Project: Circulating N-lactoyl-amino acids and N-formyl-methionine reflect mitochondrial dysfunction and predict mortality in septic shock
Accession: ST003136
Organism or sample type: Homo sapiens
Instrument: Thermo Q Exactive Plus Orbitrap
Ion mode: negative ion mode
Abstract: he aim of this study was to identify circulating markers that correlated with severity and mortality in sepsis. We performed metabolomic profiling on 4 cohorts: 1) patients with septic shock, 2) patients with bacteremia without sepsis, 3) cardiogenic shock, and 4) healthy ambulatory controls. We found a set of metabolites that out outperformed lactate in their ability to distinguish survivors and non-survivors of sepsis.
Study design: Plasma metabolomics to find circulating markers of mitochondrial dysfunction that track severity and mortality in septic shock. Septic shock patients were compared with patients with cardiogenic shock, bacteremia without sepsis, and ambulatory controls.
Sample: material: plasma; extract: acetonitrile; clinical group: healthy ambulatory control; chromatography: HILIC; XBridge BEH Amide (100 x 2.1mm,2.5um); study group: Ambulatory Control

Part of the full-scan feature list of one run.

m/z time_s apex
115.015 231 3.2e5
174.964 231 3.2e5
154.881 231 3.1e5
294.993 231 2.9e5
343.995 231 2.8e5
336.073 231 2.5e5
137.892 231 2.1e5
286.772 231 1.9e5
181.072 231 1.9e5
159.845 231 1.8e5
195.906 231 1.6e5
121.051 231 1.5e5
161.842 231 1.5e5
278.975 231 1.5e5
332.026 231 1.4e5
371.105 231 1.3e5
200.986 231 1.3e5
267.073 231 1.3e5
323.116 231 1.3e5
157.037 231 1.3e5
131.071 231 1.3e5
261.001 231 1.2e5
176.961 231 1.2e5
128.999 231 1.1e5
153.869 231 9.7e4
236.103 231 9.5e4
117.929 231 9.4e4
168.858 231 9.3e4
142.087 231 9.0e4
273.056 231 9.0e4
275.982 231 9.0e4
231.028 231 8.8e4
165.838 231 8.7e4
130.996 231 8.3e4
293.997 231 8.0e4
173.057 231 7.7e4
163.840 231 7.0e4
87.020 231 6.8e4
254.103 231 6.6e4
156.044 231 6.4e4
226.023 231 6.2e4
277.978 231 6.2e4
442.142 231 6.0e4
216.993 231 5.8e4
227.021 231 5.7e4
259.113 231 5.6e4
228.813 231 5.5e4
155.866 231 5.3e4
346.728 231 4.6e4
300.068 231 4.1e4
122.036 231 3.4e4
170.046 231 3.4e4
170.855 231 3.2e4
210.842 233 6.7e5
266.804 233 5.2e5
208.845 233 4.3e5
213.017 233 3.9e5
219.037 233 3.8e5
98.967 233 3.6e5
212.839 233 3.1e5
284.775 233 2.6e5
326.760 233 2.5e5
225.113 233 2.4e5
157.027 233 2.1e5
235.068 233 1.8e5
186.077 233 1.7e5
249.061 233 1.7e5
147.047 233 1.6e5
130.957 233 1.5e5
215.015 233 1.5e5
383.099 233 1.4e5
262.987 233 1.4e5
191.067 233 1.3e5
188.057 233 1.2e5
221.034 233 1.2e5
226.816 233 1.1e5
476.183 233 9.1e4
224.819 233 8.9e4
159.024 233 8.9e4
344.731 233 8.1e4
214.837 233 7.2e4
444.674 233 7.0e4
288.769 233 6.4e4
329.153 233 6.3e4
402.689 233 6.1e4
400.692 233 5.9e4
130.087 233 5.7e4
460.648 233 5.5e4
271.041 233 5.0e4
382.721 233 4.8e4
199.001 233 4.7e4
237.003 233 4.5e4
458.651 233 4.4e4
124.040 233 4.0e4
560.591 233 3.8e4
134.047 233 3.7e4
578.562 233 3.5e4
279.039 233 3.3e4
274.792 233 3.2e4
82.954 234 6.2e5
270.798 234 6.0e5
403.067 234 5.3e5
196.038 234 5.2e5
330.919 234 4.8e5
201.054 234 4.7e5
169.834 234 3.8e5
167.837 234 3.4e5
251.129 234 2.8e5
199.038 234 2.7e5
91.030 234 2.2e5
173.004 234 2.2e5
328.757 234 2.0e5
525.271 234 2.0e5
84.951 234 2.0e5
272.795 234 2.0e5
171.832 234 1.9e5
199.805 234 1.9e5
203.051 234 1.6e5
282.778 234 1.6e5
324.763 234 1.3e5
329.923 234 1.2e5
227.129 234 1.2e5
241.145 234 1.2e5
384.719 234 1.1e5
386.716 234 1.1e5
342.734 234 9.7e4
330.754 234 9.5e4
201.035 234 9.4e4
175.001 234 8.6e4
399.166 234 7.6e4
173.829 234 6.1e4
442.677 234 5.7e4
388.713 234 5.5e4
340.737 234 5.4e4
287.917 234 5.2e4
446.671 234 4.8e4
132.020 234 4.5e4
123.056 234 4.4e4
502.633 234 4.2e4
155.046 234 4.1e4
267.091 234 3.3e4
197.808 235 3.9e5
195.811 235 2.9e5
229.145 235 1.6e5
160.044 235 1.5e5
73.012 235 1.1e5
325.081 235 1.0e5
163.040 235 4.8e4
156.001 235 3.4e4
327.078 235 3.4e4
213.880 235 2.9e4
211.047 237 1.3e5
119.050 237 5.2e4
236.953 237 4.7e4
84.029 237 4.2e4
212.887 237 3.8e4
141.011 237 3.3e4
170.057 237 3.1e4
99.046 238 3.6e5
160.062 238 1.3e5
98.949 238 1.0e5
186.978 238 6.6e4
125.900 238 6.5e4
134.918 238 6.5e4
248.979 238 5.0e4
279.099 238 4.9e4
214.884 238 4.7e4
190.879 238 4.6e4
192.876 238 4.0e4
94.005 238 3.9e4
120.057 238 3.4e4
74.962 239 1.1e5
127.001 239 8.9e4
132.921 239 7.9e4
250.835 239 6.9e4
140.913 239 6.7e4
257.820 239 5.8e4
156.965 239 4.9e4
142.910 239 4.6e4
272.883 239 4.5e4
76.959 239 4.2e4
234.887 239 4.0e4
232.890 239 3.6e4
274.880 239 3.2e4
99.958 239 3.2e4
99.007 241 1.5e5
118.969 241 8.3e4
181.009 241 7.8e4
143.021 241 5.5e4
236.971 241 4.8e4
198.892 241 3.9e4
223.020 241 3.7e4
100.986 241 3.6e4
138.988 241 3.2e4
76.970 241 2.9e4
209.046 242 5.2e5
376.959 242 1.5e5
254.034 242 1.5e5
114.936 242 1.0e5
185.022 242 5.5e4
172.958 242 4.8e4
171.139 242 4.5e4
130.931 242 4.3e4
153.031 242 3.9e4
133.051 243 7.6e5
239.059 243 5.2e5
539.250 243 4.4e5
319.000 243 4.4e5
188.056 243 4.2e5
320.997 243 2.4e5
182.032 243 1.8e5
241.056 243 1.8e5
215.067 243 1.8e5
443.156 243 1.8e5
283.023 243 1.2e5
167.932 243 5.5e4
143.916 243 3.5e4
171.066 243 3.5e4
165.019 244 8.0e5
429.154 244 7.9e5
147.030 244 4.9e5
116.050 244 4.6e5
487.113 244 4.3e5
121.029 244 4.1e5
119.947 244 4.0e5
247.063 244 2.7e5
277.015 244 2.5e5
220.976 244 2.4e5
235.045 244 2.3e5
204.080 244 1.9e5
545.072 244 1.9e5
303.012 244 1.7e5
288.060 244 1.6e5
142.066 244 1.1e5
75.009 245 7.7e5
174.037 245 7.5e5
285.086 245 5.5e5
87.045 245 4.9e5
288.986 245 4.5e5
131.035 245 4.4e5
291.996 245 3.7e5
315.042 245 3.6e5
270.976 245 2.9e5
273.986 245 2.8e5
280.083 245 2.4e5
250.073 245 2.2e5
238.055 245 2.0e5
291.000 245 1.5e5
378.956 245 1.5e5
399.114 245 1.4e5
343.044 245 1.3e5
378.242 245 1.3e5
287.990 245 1.2e5
307.068 245 1.1e5
283.030 245 1.1e5
351.110 245 8.9e4
93.039 246 8.1e5
171.027 246 8.0e5
367.151 246 6.6e5
71.014 246 6.1e5
74.024 246 6.0e5
356.070 246 5.8e5
359.081 246 4.3e5
424.151 246 3.5e5
277.074 246 3.3e5
195.066 246 3.1e5
335.116 246 2.8e5
130.051 246 2.7e5
149.993 246 2.0e5
99.020 246 1.8e5
279.089 246 1.5e5
262.986 246 1.5e5
121.944 246 1.5e5
196.048 246 1.2e5
217.012 246 1.1e5
157.022 246 6.8e4
115.020 248 6.8e5
227.032 248 6.5e5
147.045 248 6.2e5
246.075 248 4.5e5
222.030 248 4.2e5
427.161 248 3.4e5
176.002 248 2.7e5
160.062 248 2.2e5
215.010 248 2.0e5
147.066 248 1.6e5
144.045 248 1.4e5
146.025 248 1.1e5
215.054 249 7.9e5
118.031 249 6.9e5
205.078 249 2.7e5
114.024 249 2.4e5
245.064 249 2.3e5
209.067 249 1.7e5
304.034 249 1.3e5
88.568 249 9.6e4
160.040 249 8.9e4
89.052 250 7.0e5
92.005 250 6.8e5
88.996 250 6.6e5
218.064 250 5.9e5
229.069 250 4.4e5
207.087 250 4.2e5
117.034 250 1.9e5
118.969 251 1.3e5
132.027 251 9.9e4
146.966 252 2.2e5
221.006 252 1.6e5
146.983 252 1.4e5
78.986 252 1.3e5
224.027 252 8.5e4
294.156 253 2.9e5
218.049 253 2.2e5
225.113 253 1.4e5
334.043 253 9.9e4
118.041 253 7.8e4
331.033 253 7.6e4
158.021 253 6.1e4
242.985 253 4.7e4
265.075 253 4.2e4
76.959 253 3.9e4
148.991 253 3.7e4
193.009 253 2.9e4
212.090 255 8.3e5
208.935 255 4.3e5
103.037 255 3.6e5
194.906 255 3.3e5
158.082 255 2.8e5
116.072 255 2.2e5
283.164 255 2.0e5
99.009 255 1.8e5
151.061 255 1.4e5
270.049 255 1.4e5
252.083 255 1.4e5
134.865 255 1.3e5
186.077 255 1.3e5
294.094 255 1.3e5
98.967 255 1.1e5
115.921 255 1.1e5
196.008 255 1.1e5
339.166 255 1.0e5
92.975 255 9.4e4
136.863 255 8.2e4
156.965 255 8.1e4
306.049 255 8.1e4
193.096 255 7.4e4
135.895 255 7.4e4
195.906 255 6.7e4
134.047 255 6.2e4
145.051 255 5.9e4
228.064 255 5.8e4
138.037 255 5.6e4
133.031 255 5.5e4
192.023 255 5.3e4
215.066 255 4.6e4
113.061 255 3.8e4
215.994 255 3.1e4
103.004 256 6.8e5
269.055 256 6.4e5
170.080 256 2.6e5
271.052 256 2.3e5
95.025 256 1.4e5
252.063 256 1.1e5
192.998 256 1.1e5
74.962 256 1.0e5
125.900 256 5.8e4
181.000 256 4.4e4
227.202 256 4.1e4
91.051 257 5.2e5
541.265 257 2.3e5
233.078 257 2.0e5
172.958 257 1.8e5
119.045 257 1.4e5
140.978 257 1.3e5
143.046 257 1.1e5
296.073 257 1.0e5
125.900 257 5.6e4
157.050 257 4.6e4
262.929 257 3.7e4
153.030 258 3.3e5
301.021 258 2.3e5
103.015 258 2.3e5
231.068 258 1.1e5
222.937 258 9.6e4
271.155 258 8.8e4
99.958 258 5.0e4
219.066 258 4.8e4
75.009 259 6.1e5
265.044 259 2.8e5
253.108 259 2.0e5
306.058 259 1.6e5
328.040 259 1.2e5
325.066 259 1.1e5
303.018 259 9.0e4
298.933 259 6.0e4
347.047 259 5.2e4
244.060 259 5.2e4
320.971 259 4.4e4
183.041 259 4.1e4
122.035 259 3.3e4
